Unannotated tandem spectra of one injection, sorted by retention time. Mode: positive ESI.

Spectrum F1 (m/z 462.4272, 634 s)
m/z                   Relative intensity
214.2538              100
459.4189              97
226.2517              75
415.3466              70
258.2753              58
462.4317              58
181.1459              58
254.2718              57
153.0472              56
417.3492              56
423.3366              56
446.4371              56
164.0799              54
122.0264              53
270.3115              53
406.3515              53
424.4540              53
418.3326              52
93.0697               51
363.3137              50
105.0686              49
205.0490              49
390.2010              49
391.2148              49
177.1571              48
209.1543              48
391.3407              48
283.1606              45
343.0513              45
366.3743              45
135.0031              44
415.3129              44
460.3519              43
123.1158              42
268.3070              42
403.2717              42

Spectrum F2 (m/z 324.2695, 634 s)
m/z                   Relative intensity
324.2699              100
322.3044              21
151.1398              17
191.1312              17
99.0445               17
213.0624              15
245.1462              15
114.0387              15
197.1138              14
283.1706              14
224.1485              13
239.0927              13
93.0697               13
230.1346              13
256.1074              13
282.3416              13
266.1521              13
122.1055              12
269.2195              12
215.0985              11
140.0572              11
132.0764              11
131.0799              11
113.0262              10
270.1303              10
242.1270              10
165.1308              10
201.1563              10
173.0273              10
207.0894              9
217.0739              9
308.0239              9
287.1218              9
286.3206              9
233.1937              8
282.3149              8

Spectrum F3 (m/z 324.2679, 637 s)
m/z                   Relative intensity
324.2707              100
113.0260              11
190.0989              10
186.2131              10
170.0653              9
99.0145               9
124.0814              9
322.3245              9
308.3339              8
161.1290              8
168.0942              8
109.0233              8
203.1685              8
133.1040              7
122.9745              7
322.1780              7
97.0621               7
195.1729              7
116.0534              6
214.1079              6
251.1364              6
287.1314              6
292.2983              6
171.1311              5
226.1377              5
184.9782              5
286.3111              4

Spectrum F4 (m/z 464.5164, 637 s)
m/z                   Relative intensity
464.5164              100
242.2791              27
435.4568              17
194.1245              16
95.0883               15
167.1059              14
154.1309              14
118.0817              13
195.1729              13
277.0714              12
417.2754              12
111.0418              12
456.7375              12
324.2820              12
439.4301              12
417.3079              11
460.4669              11
270.3162              11
446.4465              11
462.4210              11
373.2281              11
195.1091              10
244.2595              10
211.1425              10
240.2679              10
175.1463              10
310.1588              10
462.3586              10
363.1047              10
380.3322              10
211.0789              9
226.1766              9
136.1185              9
429.4318              9
111.1131              9
448.4229              9

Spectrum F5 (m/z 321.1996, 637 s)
m/z                   Relative intensity
319.1644              100
108.0809              80
308.1385              72
222.0991              71
213.1114              70
266.9536              67
99.0149               65
231.1426              64
239.1076              64
157.1068              59
253.1788              59
237.1106              58
124.0726              57
182.1018              57
214.1225              54
96.0814               53
306.9984              53
235.0031              49
252.1708              48
252.1171              47
182.0643              45
277.1342              42
139.0378              40
269.1995              40
321.2034              39
303.1476              37

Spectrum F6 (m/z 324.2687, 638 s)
m/z                   Relative intensity
324.2681              100
99.0165               7
322.3014              6
198.1138              6
124.0879              6
98.9849               6
167.0287              6
183.1063              6
100.0200              5
93.0561               5
155.0700              5
201.1670              5
235.0730              5
223.1222              5
249.0988              5
168.0760              5
107.0829              4
150.0708              4
186.2184              4
126.0376              4
269.1372              4
219.1137              4
165.0920              4
284.1811              4
253.0964              3
176.0761              3
225.0953              3
282.3074              3
60.8951               3

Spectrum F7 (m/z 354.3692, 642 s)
m/z                   Relative intensity
354.3676              100
184.0695              38
124.9974              29
113.1188              20
108.0456              17
135.0949              17
100.1133              16
265.2649              15
254.1123              15
148.0924              15
230.1337              14
298.3102              14
336.3546              14
126.1267              13
203.1737              13
215.1064              13
284.2914              13
308.3332              13
112.1085              13
176.9527              13
299.0454              13
127.1334              12
315.1849              12
97.0621               11
232.2224              11
256.1063              11
115.0957              11
98.1066               11
352.3496              11
240.1626              10
186.0744              10
217.0731              10
223.0952              10
264.2671              10
339.1764              9
116.1046              9

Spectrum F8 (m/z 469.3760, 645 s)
m/z                   Relative intensity
466.5338              100
467.5370              72
244.2582              71
287.1704              32
226.2514              18
463.2142              15
469.3716              14
215.2148              14
142.1539              13
318.2886              13
155.0802              12
202.1215              12
270.0810              12
357.0953              12
231.0853              12
326.2685              12
105.0684              11
284.2083              11
335.1546              11
186.0071              11
226.2156              11
242.2840              11
415.3570              11
425.3345              11
413.3175              11
177.1040              10
230.9796              10
318.9948              10
421.2281              10
214.2535              10
184.1357              10
288.1768              10
136.0837              10
254.2803              10
426.2657              10
104.9747              10

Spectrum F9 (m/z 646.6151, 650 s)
m/z                   Relative intensity
264.2656              100
644.5944              49
646.6160              36
166.0953              25
576.4877              19
252.2667              16
282.2769              16
262.2482              16
644.3846              16
167.0957              15
262.2690              15
643.5856              14
265.2739              13
265.3261              12
124.0846              12
298.3289              12
443.2528              11
644.2121              11
407.3465              11
608.4220              11
339.2917              11
522.6097              11
467.3191              10
177.1097              10
259.1966              10
643.4050              10
315.1584              10
272.0947              10
278.2401              10
205.0777              9
268.2943              9
416.3838              9
628.6047              9
352.3561              9
378.3007              9
582.5732              9

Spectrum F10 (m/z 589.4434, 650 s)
m/z                   Relative intensity
589.4361              100
529.4217              55
531.4778              46
310.3089              43
586.5628              42
110.0718              34
587.5337              30
529.4590              28
587.4792              27
546.5998              26
480.5086              25
361.2859              25
521.2926              24
221.1173              23
109.0507              23
111.0950              22
132.1008              22
308.2911              22
113.0686              20
282.2970              20
286.3147              20
586.5285              19
380.9074              19
522.2780              19
264.2658              18
363.2195              18
550.5740              18
282.2670              18
528.3472              18
254.3006              18
419.2567              18
465.3915              18
500.4090              17
163.1419              17
586.4471              17
312.3232              17

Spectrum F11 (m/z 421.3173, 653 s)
m/z                   Relative intensity
421.3182              100
419.2877              24
284.2889              21
211.0876              16
255.2360              15
143.0679              14
359.3171              14
209.0706              14
214.2069              13
228.2352              12
403.2990              12
181.0758              12
221.1019              12
184.9836              11
124.0859              11
172.1704              11
268.7855              11
350.3726              11
362.3694              11
166.1579              10
206.0833              10
405.1816              10
149.0232              10
285.2917              10
404.3497              10
121.0641              10
374.2082              10
137.1339              10
164.1408              10
121.0269              9
321.1536              9
387.3742              9
349.3575              9
217.0385              9
338.3393              9
352.3551              9

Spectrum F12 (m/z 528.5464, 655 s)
m/z                   Relative intensity
528.5478              100
525.6022              74
526.5994              28
526.4366              13
254.2777              13
287.3082              13
268.2921              11
270.2734              11
282.3096              10
121.0661              10
507.5681              9
253.1470              9
273.3181              9
282.2640              8
298.3105              8
312.2873              8
154.1357              8
193.1920              8
217.1934              8
132.1012              8
184.0760              8
148.0343              7
247.2042              7
251.2559              7
523.7216              7
283.3114              7
360.3517              7
411.3841              7
417.3724              7
268.2639              7
508.5892              7
269.2961              6
281.1029              6
286.3097              6
289.1355              6
486.5185              6

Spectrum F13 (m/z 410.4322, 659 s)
m/z                   Relative intensity
410.4335              100
158.1511              30
186.1786              25
156.1319              23
214.2126              23
312.3228              19
318.1500              17
368.3908              15
254.0652              15
121.1034              14
277.2433              14
280.2901              13
252.3096              13
377.3062              13
95.0825               13
157.1466              12
112.1085              12
171.0114              12
242.2538              12
408.4221              12
159.1566              12
330.2048              12
123.0759              11
314.3425              11
364.2646              11
102.0863              11
237.0952              10
213.0938              10
284.2941              10
408.2604              10
184.1624              10
132.0990              10
294.3104              10
184.0680              9
255.2041              9
301.1709              9

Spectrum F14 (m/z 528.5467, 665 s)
m/z                   Relative intensity
525.6016              100
528.5481              66
526.6061              19
254.2782              9
268.3032              8
524.5896              8
526.5360              8
286.3108              6
109.0999              6
255.2862              6
526.4654              6
207.1716              5
263.0470              5
475.3098              5
507.5370              5
269.3020              5
259.2465              5
288.3178              5
282.2838              5
494.5392              5
106.0076              5
127.1514              5
270.2896              5
258.2424              5
471.5034              5
521.4080              5
252.0851              5
438.5088              5
509.5376              5
148.1408              4
272.1262              4
274.2949              4
525.4514              4
526.2857              4
109.0646              4
524.4084              4

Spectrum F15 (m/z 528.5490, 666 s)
m/z                   Relative intensity
525.6008              100
528.5490              89
526.5958              24
526.5345              19
283.3116              11
254.2793              11
524.5974              10
118.0839              9
162.0489              9
174.9360              9
492.3378              8
438.4889              8
290.2830              8
155.0059              8
140.0758              7
251.2499              7
315.1892              7
282.3178              7
330.3171              7
302.2899              7
286.3087              7
507.5517              7
283.2823              7
429.3619              7
525.5164              7
124.0859              7
313.3074              7
429.4072              7
500.5455              7
212.2301              6
269.3040              6
296.3296              6
303.2274              6
113.0958              6
175.0990              6
249.1870              6

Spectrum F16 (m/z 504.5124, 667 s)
m/z                   Relative intensity
504.5129              100
177.9940              10
312.3264              9
502.4882              9
123.1179              8
285.3086              8
402.3375              8
149.0208              8
97.1013               8
124.0837              8
457.1116              8
298.2903              8
501.3419              7
150.0539              7
418.5150              7
134.0921              7
209.1885              7
325.2171              7
428.4273              7
165.1101              7
269.2634              7
367.3828              7
457.4177              7
119.0818              7
361.1640              7
502.2816              7
502.4505              7
305.2420              6
357.2906              6
314.2899              6
256.3011              6
293.2066              6
333.3082              6
502.5291              6
254.2578              6
458.4344              6

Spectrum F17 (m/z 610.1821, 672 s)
m/z                   Relative intensity
355.0672              100
356.0646              39
239.0911              33
418.9949              19
357.0695              17
299.0560              16
300.0574              14
266.9983              14
221.0830              13
149.0416              13
607.5201              12
286.3007              12
400.9819              11
147.0618              11
281.0475              11
280.2802              10
285.0066              10
222.0824              10
606.4764              10
282.0392              9
466.5324              9
608.5854              9
287.0085              9
301.0637              8
207.0259              8
179.1866              8
415.0377              8
240.0907              8
283.0561              8
434.3353              8
266.2489              7
401.9864              7
280.1770              7
374.0731              7
241.0973              7
327.9745              7

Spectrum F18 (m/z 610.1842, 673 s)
m/z                   Relative intensity
355.0671              100
221.0818              45
357.0647              39
285.0064              31
281.0475              27
356.0695              27
299.0573              24
239.0939              23
147.0658              20
149.0435              18
282.3149              17
415.0320              17
400.9845              17
286.0085              15
267.0005              15
355.1147              13
111.1171              12
607.5477              10
287.0034              10
416.0376              10
301.0537              10
167.0543              10
345.9915              9
607.6513              9
608.5341              9
221.1145              9
240.0912              9
482.5397              9
222.0841              8
546.4678              8
313.1255              8
126.0717              8
266.1464              8
506.5632              8
606.6392              8
358.0638              8

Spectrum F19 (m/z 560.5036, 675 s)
m/z                   Relative intensity
560.5016              100
124.0864              9
557.4662              9
413.2706              7
144.0808              6
558.5426              6
207.1043              6
359.2111              5
557.5350              5
290.1623              5
105.0749              5
149.0845              5
325.2830              5
249.1253              5
279.2542              5
387.2467              5
309.2925              5
520.5446              5
217.0804              5
282.3156              4
297.0602              4
359.2903              4
473.7667              4
257.0793              4
448.4501              4
138.0906              4
205.0865              4
236.2431              4
254.2534              4
277.1653              4
329.2209              4
392.4200              4
511.3374              4
310.2617              4
399.3539              4
438.3824              4

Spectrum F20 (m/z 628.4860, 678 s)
m/z                   Relative intensity
560.4988              100
561.5009              41
282.3138              16
124.0900              11
625.3810              10
189.0091              10
626.5164              9
562.4997              8
626.6293              8
562.5583              8
435.4415              8
564.9278              8
281.9697              7
560.6155              7
488.1811              7
626.4305              7
508.5326              7
482.5400              7
535.4875              7
626.5698              7
137.1289              7
608.4745              7
613.5704              7
375.3155              6
521.5938              6
584.5533              6
215.1179              6
281.2558              6
133.0807              6
239.2361              6
511.5676              6
561.5827              6
309.2764              6
451.4495              6
259.2719              6
625.6495              6

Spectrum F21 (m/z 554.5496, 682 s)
m/z                   Relative intensity
282.3138              100
554.5551              82
311.2891              80
254.2827              61
493.5540              48
270.2768              33
271.2808              30
552.5514              28
298.3035              26
551.6277              22
312.3032              22
552.6021              22
283.3192              22
255.2870              21
534.5720              21
492.5479              18
424.4498              17
552.3331              17
270.3119              15
226.2444              15
91.0575               14
269.2521              14
438.4936              13
112.1213              13
96.0913               12
268.3000              12
444.4583              12
283.2564              12
520.5794              12
366.4160              12
299.3049              11
466.5194              11
286.0347              11
550.0228              11
109.1065              11
191.9290              11

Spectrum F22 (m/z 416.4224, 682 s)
m/z                   Relative intensity
416.4244              100
163.1137              16
265.2741              12
287.1453              11
204.0879              11
251.2313              11
163.1467              10
386.2174              10
414.4220              9
118.0851              9
414.2844              9
366.4008              8
358.2800              8
333.2718              8
414.2359              8
149.0185              8
327.2283              8
136.1094              7
139.0848              7
359.1799              7
367.4175              7
375.1784              7
314.2057              7
397.4124              7
414.3856              7
383.2694              6
410.8965              6
335.2932              6
360.1866              6

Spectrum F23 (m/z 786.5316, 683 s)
m/z                   Relative intensity
124.0855              100
184.0703              16
125.0824              11
123.0899              6

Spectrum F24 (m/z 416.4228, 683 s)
m/z                   Relative intensity
416.4217              100
153.1281              14
249.1023              13
123.0826              13
179.1389              11
370.2423              11
165.1586              10
376.3263              10
118.0839              10
119.0883              10
241.0976              10
414.3737              10
107.0892              9
127.1135              9
156.9848              9
401.3810              8
414.3041              7
243.1392              7
276.1225              7
222.8850              7
205.1910              6
319.2185              6

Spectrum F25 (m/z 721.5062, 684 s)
m/z                   Relative intensity
607.3871              100
685.4343              91
663.4540              62
551.3251              29
608.3909              23
664.4542              20
552.3241              15
184.0695              12
578.5117              11
686.4603              10
719.5432              8
226.2274              8
584.6700              8
685.6191              8
606.3986              8
718.8158              7
151.1517              7
718.5926              7
577.5177              7
561.4899              7
153.0665              7
214.1283              7
147.1073              6
499.4606              6
495.2680              6
717.5485              6
251.1931              6
339.2885              6
496.2669              6
245.2174              6
609.3918              6
283.2504              5
331.1412              5
467.5712              5
502.2947              5
184.1031              5

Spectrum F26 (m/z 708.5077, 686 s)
m/z                   Relative intensity
607.3875              100
663.4479              91
551.3242              36
664.4533              33
608.3887              32
609.3926              21
184.0675              20
552.3214              16
639.4926              16
185.0723              10
687.4738              10
155.1589              9
660.5889              9
663.5341              9
369.6639              8
496.2448              8
307.1474              8
490.5383              8
473.4000              8
419.0549              8
608.2147              8
608.5093              8
691.5388              8
680.5313              7
666.4881              7
297.2672              7
641.5168              7
425.4398              7
495.2593              7
645.5362              6
668.2394              6
549.3168              6
708.5118              6
645.4907              6
688.4843              6
216.9207              6

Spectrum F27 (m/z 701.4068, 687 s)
m/z                   Relative intensity
184.0703              100
701.4098              94
686.5139              14
125.0018              13
605.6309              12
284.2679              10
605.5654              10
643.6437              10
586.4969              10
265.2472              9
233.2201              9
392.2796              9
561.4953              9
191.1085              9
562.5822              9
626.6646              8
685.4444              8
223.0804              8
161.0151              7
573.5272              7
686.4253              7
219.1694              7
560.5024              7
326.2820              7
552.4993              7
663.4367              7
282.2837              6
562.5067              6
698.6046              6
698.6777              6
659.2818              6
184.1675              6
679.6555              6
186.0717              6
325.2677              6
162.9938              6

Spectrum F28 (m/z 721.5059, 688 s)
m/z                   Relative intensity
685.4333              100
607.3880              90
663.4532              74
551.3264              51
664.4590              48
608.3914              37
552.3320              14
665.4631              8
184.0685              8
577.5172              8
609.4010              8
666.4821              7
553.3394              6
685.5474              6
136.1184              5
495.2657              5
605.5469              5
703.4603              5
663.5536              5
489.1930              4
664.2794              4
197.1581              4

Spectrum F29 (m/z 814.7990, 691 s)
m/z                   Relative intensity
150.1236              100
151.1425              97
152.1033              91
153.1248              59
151.1123              58
152.1395              51
616.6948              47
264.3065              46
149.1046              45
634.7142              34
150.1479              30
685.5386              29
154.1207              28
148.1098              22
604.6973              20
184.0978              18
134.0919              18
153.1066              17
617.7156              17
664.5670              16
110.0861              16
282.3175              15
247.2757              15
265.3095              14
153.1607              14
156.0835              13
635.7160              13
154.1441              12
607.4784              12
675.7346              12
157.1957              11
252.3062              11
685.6574              11
663.5522              10
46.0368               9
156.1804              9

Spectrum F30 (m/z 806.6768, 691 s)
m/z                   Relative intensity
144.1327              100
143.1001              25
148.1085              18
141.1221              15
148.1362              12
145.1352              11
142.1178              11
147.1132              11
685.5457              11
145.1537              10
184.1015              10
149.1061              9
145.0966              8
117.0776              7
663.5446              7
101.0864              5
140.1349              5
323.3004              5
123.0945              5
139.1093              5
139.1267              5
140.1059              5
751.6480              5
98.0881               4
141.0985              4
662.8176              4
712.7385              4
113.0874              4
687.5427              4
147.0764              4
146.0746              4

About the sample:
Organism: Homo sapiens
Acquired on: maXis
This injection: treatment: culture in medium at set pH; material: cystic fibrosis sputum; dose: pH 6; clinical group: cystic fibrosis
Title: WinCF pH Experiment Dec 2015
Keywords: Cystic Fibrosis
